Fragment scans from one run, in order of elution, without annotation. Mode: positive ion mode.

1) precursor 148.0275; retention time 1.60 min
143.030;0.044 / 138.956;0.032 / 131.090;0.127 / 131.049;0.162 / 130.029;1.000 / 128.019;0.070 / 120.966;0.066 / 105.004;0.042 / 100.025;0.044 / 85.085;0.243 / 84.081;0.135 / 75.954;0.027 / 72.938;0.038 / 51.907;0.025

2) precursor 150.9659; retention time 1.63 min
146.030;0.343 / 128.019;1.000 / 123.014;0.132 / 118.035;0.285 / 110.009;0.035 / 105.004;0.344 / 100.025;0.436 / 86.993;0.068 / 82.014;0.024

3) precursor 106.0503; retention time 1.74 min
102.971;0.445 / 102.023;0.029 / 101.020;0.022 / 100.025;0.503 / 89.080;0.253 / 88.077;0.038 / 88.040;0.024 / 87.025;0.049 / 86.994;0.086 / 84.960;1.000 / 84.082;0.146 / 84.045;0.038 / 82.015;0.036 / 71.953;0.025 / 71.069;0.265 / 70.066;0.054 / 68.983;0.025 / 60.045;0.065 / 56.966;0.492

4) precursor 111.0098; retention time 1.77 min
106.005;1.000 / 105.004;0.213 / 101.026;0.446 / 100.025;0.057 / 87.994;0.103 / 86.993;0.022

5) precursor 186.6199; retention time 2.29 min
116.071;1.000 / 70.066;0.142

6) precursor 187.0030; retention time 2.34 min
116.071;1.000 / 70.066;0.154

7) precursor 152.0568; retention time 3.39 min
152.057;1.000 / 107.960;0.079 / 86.983;0.046 / 50.993;0.039

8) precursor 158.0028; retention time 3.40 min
158.005;0.039 / 131.975;0.036 / 125.003;1.000 / 106.992;0.217 / 102.056;0.035 / 101.005;0.030 / 97.008;0.390 / 90.948;0.033 / 85.100;0.033 / 79.023;0.029 / 78.998;0.035 / 75.968;0.032 / 72.938;0.053 / 72.078;0.028 / 61.043;0.035

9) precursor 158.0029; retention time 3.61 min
158.003;0.031 / 125.003;1.000 / 106.992;0.221 / 104.020;0.026 / 97.008;0.355 / 95.050;0.022 / 75.917;0.025 / 73.985;0.023

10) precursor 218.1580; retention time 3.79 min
218.158;0.126 / 204.014;0.061 / 94.102;0.056 / 92.010;0.060 / 90.964;0.049 / 73.085;0.573 / 72.082;1.000 / 70.066;0.197

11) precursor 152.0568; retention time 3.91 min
152.057;1.000 / 107.960;0.056

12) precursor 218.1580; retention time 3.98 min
218.159;0.107 / 172.153;0.042 / 119.090;0.036 / 118.087;0.036 / 73.085;0.569 / 72.082;1.000 / 70.066;0.025 / 56.059;0.041 / 55.055;0.063

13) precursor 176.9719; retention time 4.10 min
160.076;1.000 / 146.962;0.029 / 142.064;0.021 / 132.081;0.100 / 132.045;0.054 / 118.065;0.036 / 75.933;0.023

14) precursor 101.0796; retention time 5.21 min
101.079;0.140 / 83.050;0.195 / 59.050;0.321 / 55.055;1.000 / 53.040;0.022

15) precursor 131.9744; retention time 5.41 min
131.975;0.028 / 126.962;0.022 / 125.961;0.024 / 122.019;0.162 / 121.966;0.032 / 108.959;0.040 / 99.004;0.102 / 90.948;0.036 / 90.904;0.117 / 86.097;1.000 / 72.081;0.025 / 69.071;0.028 / 62.930;0.026

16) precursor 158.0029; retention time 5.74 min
125.003;1.000 / 106.993;0.216 / 97.008;0.368 / 75.932;0.026

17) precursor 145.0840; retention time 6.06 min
145.084;0.576 / 122.020;1.000 / 121.966;0.325 / 99.044;0.039 / 97.008;0.070 / 85.029;0.044 / 62.930;0.097

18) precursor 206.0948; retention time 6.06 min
189.074;1.000 / 188.070;0.036 / 171.063;0.046 / 160.095;0.082 / 147.063;0.559 / 146.060;0.158 / 145.084;0.108 / 133.084;0.043 / 119.069;0.072 / 118.066;0.029

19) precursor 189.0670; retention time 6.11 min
171.063;0.095 / 147.064;1.000 / 146.060;0.240 / 145.084;0.237 / 144.077;0.039 / 143.069;0.030 / 119.069;0.235 / 118.066;0.098

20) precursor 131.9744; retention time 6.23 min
126.961;0.045 / 126.925;0.036 / 125.961;0.034 / 122.869;0.030 / 122.020;0.085 / 121.966;0.045 / 113.964;0.036 / 108.914;0.028 / 99.004;0.033 / 90.949;0.039 / 90.904;0.136 / 86.097;1.000 / 75.932;0.028 / 72.938;0.031 / 69.071;0.035 / 62.930;0.027

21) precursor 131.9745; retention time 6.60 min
131.975;0.043 / 126.962;0.069 / 125.962;0.048 / 122.020;0.101 / 121.966;0.068 / 99.004;0.048 / 90.948;0.064 / 90.904;0.164 / 86.097;1.000 / 72.938;0.028 / 72.931;0.029

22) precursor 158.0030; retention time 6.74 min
125.003;1.000 / 106.993;0.157 / 97.008;0.375

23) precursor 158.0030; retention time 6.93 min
125.003;1.000 / 119.038;0.029 / 106.992;0.181 / 97.008;0.310 / 92.960;0.025

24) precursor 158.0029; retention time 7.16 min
125.003;1.000 / 106.992;0.176 / 97.008;0.301 / 92.033;0.021 / 75.935;0.024

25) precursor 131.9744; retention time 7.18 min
126.962;0.051 / 122.019;0.130 / 116.994;0.035 / 113.964;0.061 / 108.959;0.065 / 108.914;0.048 / 107.951;0.052 / 102.910;0.039 / 99.004;0.058 / 97.010;0.089 / 92.014;0.038 / 90.948;0.055 / 90.904;0.223 / 86.097;1.000 / 62.930;0.095

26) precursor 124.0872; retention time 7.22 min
124.087;1.000 / 91.949;0.067 / 90.948;0.071 / 83.061;0.075 / 75.971;0.060 / 56.953;0.065 / 55.935;0.101

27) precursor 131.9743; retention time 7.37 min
128.119;0.030 / 126.961;0.033 / 126.924;0.033 / 125.961;0.033 / 122.020;0.103 / 121.967;0.056 / 99.004;0.032 / 97.009;0.027 / 90.904;0.205 / 86.097;1.000 / 72.938;0.046 / 63.082;0.025 / 62.930;0.047

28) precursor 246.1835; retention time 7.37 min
200.184;0.025 / 133.106;0.025 / 132.102;0.030 / 87.100;0.591 / 86.097;1.000 / 70.074;0.034 / 69.071;0.073

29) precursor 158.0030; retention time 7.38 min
143.120;0.025 / 125.003;1.000 / 106.992;0.155 / 97.008;0.359 / 78.998;0.028

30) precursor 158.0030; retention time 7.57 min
136.135;0.028 / 130.065;0.040 / 125.003;1.000 / 106.993;0.194 / 97.008;0.357

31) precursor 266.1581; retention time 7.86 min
224.046;0.069 / 167.090;0.085 / 166.086;0.085 / 124.151;0.053 / 121.085;0.058 / 120.080;0.075 / 84.955;0.053 / 73.085;0.356 / 73.078;0.063 / 72.082;1.000 / 56.059;0.059 / 55.055;0.157

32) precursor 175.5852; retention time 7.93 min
167.199;0.471 / 153.084;0.613 / 138.022;0.819 / 98.097;1.000 / 75.933;0.580

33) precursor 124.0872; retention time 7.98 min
124.087;1.000 / 90.948;0.068 / 75.932;0.067

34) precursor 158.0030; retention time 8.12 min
125.003;1.000 / 106.993;0.202 / 97.008;0.326 / 95.086;0.030 / 93.984;0.028 / 78.998;0.043 / 54.024;0.022

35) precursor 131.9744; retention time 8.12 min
126.925;0.032 / 122.020;0.104 / 108.958;0.033 / 99.004;0.038 / 98.008;0.037 / 97.010;0.040 / 90.904;0.138 / 86.097;1.000 / 76.871;0.028 / 72.938;0.043 / 63.942;0.025 / 62.930;0.058

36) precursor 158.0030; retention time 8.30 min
125.003;1.000 / 106.993;0.142 / 97.008;0.337

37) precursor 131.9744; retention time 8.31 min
122.020;0.161 / 121.966;0.066 / 108.914;0.071 / 99.004;0.067 / 90.948;0.097 / 90.904;0.275 / 86.097;1.000 / 72.938;0.066 / 62.930;0.065

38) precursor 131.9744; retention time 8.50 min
126.962;0.050 / 125.961;0.068 / 122.020;0.227 / 121.966;0.082 / 108.915;0.041 / 99.004;0.134 / 97.010;0.130 / 90.948;0.037 / 90.904;0.182 / 88.005;0.041 / 86.097;1.000 / 72.938;0.053 / 62.930;0.063 / 55.894;0.025

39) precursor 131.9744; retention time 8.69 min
131.975;0.055 / 125.961;0.093 / 122.019;0.209 / 121.966;0.105 / 108.914;0.063 / 99.004;0.119 / 90.949;0.058 / 90.904;0.283 / 86.097;1.000 / 72.938;0.069 / 67.886;0.038 / 63.912;0.037 / 62.930;0.083

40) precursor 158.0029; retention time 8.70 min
125.003;1.000 / 106.992;0.160 / 97.101;0.021 / 97.008;0.369 / 86.023;0.023

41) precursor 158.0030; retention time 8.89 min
146.885;0.026 / 138.061;0.026 / 125.003;1.000 / 112.076;0.034 / 106.992;0.186 / 97.065;0.159 / 97.008;0.293 / 75.935;0.030 / 74.945;0.028 / 69.071;0.038

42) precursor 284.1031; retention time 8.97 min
284.103;0.393 / 267.100;1.000 / 267.071;0.033 / 223.111;0.174 / 195.079;0.022 / 179.033;0.020 / 170.830;0.020

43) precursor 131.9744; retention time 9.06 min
126.925;0.059 / 122.020;0.127 / 99.004;0.063 / 97.010;0.147 / 90.904;0.293 / 88.005;0.076 / 86.097;1.000 / 72.938;0.073 / 69.071;0.046 / 59.002;0.038

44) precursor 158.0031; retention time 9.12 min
125.003;1.000 / 106.992;0.194 / 103.981;0.029 / 97.008;0.344 / 95.050;0.025 / 75.932;0.024

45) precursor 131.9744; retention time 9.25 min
125.962;0.049 / 122.020;0.102 / 121.966;0.043 / 108.914;0.045 / 99.004;0.078 / 90.948;0.051 / 90.909;0.050 / 90.904;0.268 / 86.097;1.000 / 75.934;0.038 / 72.938;0.045 / 62.930;0.047

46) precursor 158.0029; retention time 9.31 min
125.003;1.000 / 106.992;0.156 / 106.986;0.032 / 97.008;0.340 / 78.998;0.030 / 78.900;0.022 / 75.935;0.021 / 69.094;0.023 / 62.984;0.021

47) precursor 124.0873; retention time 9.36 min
124.087;1.000 / 96.045;0.053 / 83.061;0.099 / 72.938;0.089 / 55.935;0.051

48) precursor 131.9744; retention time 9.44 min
126.924;0.043 / 125.961;0.074 / 122.019;0.089 / 121.966;0.080 / 97.009;0.039 / 92.011;0.057 / 91.891;0.039 / 90.949;0.058 / 90.904;0.283 / 88.005;0.043 / 86.097;1.000 / 75.953;0.057 / 72.938;0.084 / 55.935;0.041

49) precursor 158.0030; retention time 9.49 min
125.003;1.000 / 106.992;0.123 / 97.008;0.357 / 96.913;0.025 / 92.012;0.021 / 78.998;0.029

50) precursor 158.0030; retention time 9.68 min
142.022;0.024 / 128.858;0.024 / 125.003;1.000 / 106.992;0.182 / 97.008;0.367

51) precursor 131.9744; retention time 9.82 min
122.019;0.175 / 121.967;0.070 / 97.010;0.078 / 90.904;0.375 / 86.097;1.000 / 78.014;0.042 / 66.071;0.049 / 63.952;0.035 / 62.930;0.083 / 55.936;0.044

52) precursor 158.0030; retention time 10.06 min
125.003;1.000 / 106.992;0.176 / 97.008;0.306 / 78.998;0.024 / 75.932;0.022

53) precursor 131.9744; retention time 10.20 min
126.925;0.075 / 122.019;0.135 / 121.967;0.108 / 99.004;0.068 / 97.009;0.039 / 90.948;0.050 / 90.904;0.261 / 86.097;1.000 / 72.938;0.039 / 62.930;0.048

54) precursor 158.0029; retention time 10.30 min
125.003;1.000 / 106.992;0.181 / 97.008;0.378 / 84.975;0.028 / 80.980;0.024 / 74.101;0.022

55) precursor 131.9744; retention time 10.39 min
126.924;0.047 / 122.019;0.150 / 121.966;0.083 / 108.915;0.046 / 99.004;0.077 / 90.948;0.050 / 90.904;0.300 / 86.097;1.000 / 72.938;0.069

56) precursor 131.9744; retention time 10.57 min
122.020;0.224 / 121.967;0.100 / 99.004;0.119 / 98.008;0.050 / 97.010;0.143 / 96.005;0.042 / 90.949;0.041 / 90.904;0.331 / 88.005;0.070 / 86.097;1.000 / 62.930;0.115

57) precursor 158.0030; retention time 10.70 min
158.003;0.038 / 125.003;1.000 / 106.992;0.182 / 97.008;0.348 / 83.086;0.026 / 78.998;0.031

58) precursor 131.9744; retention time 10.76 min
131.975;0.056 / 126.961;0.074 / 126.925;0.070 / 125.961;0.078 / 122.020;0.090 / 121.967;0.088 / 113.964;0.049 / 108.914;0.055 / 99.004;0.095 / 98.008;0.076 / 97.010;0.149 / 90.949;0.055 / 90.904;0.231 / 86.978;0.049 / 86.097;1.000

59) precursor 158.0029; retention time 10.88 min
139.960;0.025 / 125.003;1.000 / 106.992;0.151 / 97.008;0.340

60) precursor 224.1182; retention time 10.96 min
224.117;1.000 / 200.971;0.081 / 196.086;0.053 / 177.956;0.066 / 174.992;0.041 / 165.054;0.100 / 155.974;0.124 / 132.958;0.033 / 130.091;0.029 / 121.064;0.039 / 93.070;0.070 / 85.931;0.031 / 75.950;0.031

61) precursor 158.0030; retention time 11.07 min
158.003;0.037 / 125.003;1.000 / 109.012;0.032 / 106.992;0.166 / 97.008;0.348

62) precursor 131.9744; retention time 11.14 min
131.975;0.047 / 126.925;0.099 / 125.961;0.080 / 122.020;0.147 / 121.966;0.102 / 99.004;0.084 / 97.010;0.159 / 90.904;0.386 / 88.005;0.084 / 86.097;1.000 / 72.938;0.061 / 69.071;0.042 / 62.930;0.120

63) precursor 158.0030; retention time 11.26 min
125.003;1.000 / 106.992;0.197 / 97.008;0.387 / 80.097;0.022 / 66.947;0.020 / 57.007;0.020

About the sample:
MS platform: Q Exactive
Material: sewage sludge
Method: iterative inclusion list acquisition
Title: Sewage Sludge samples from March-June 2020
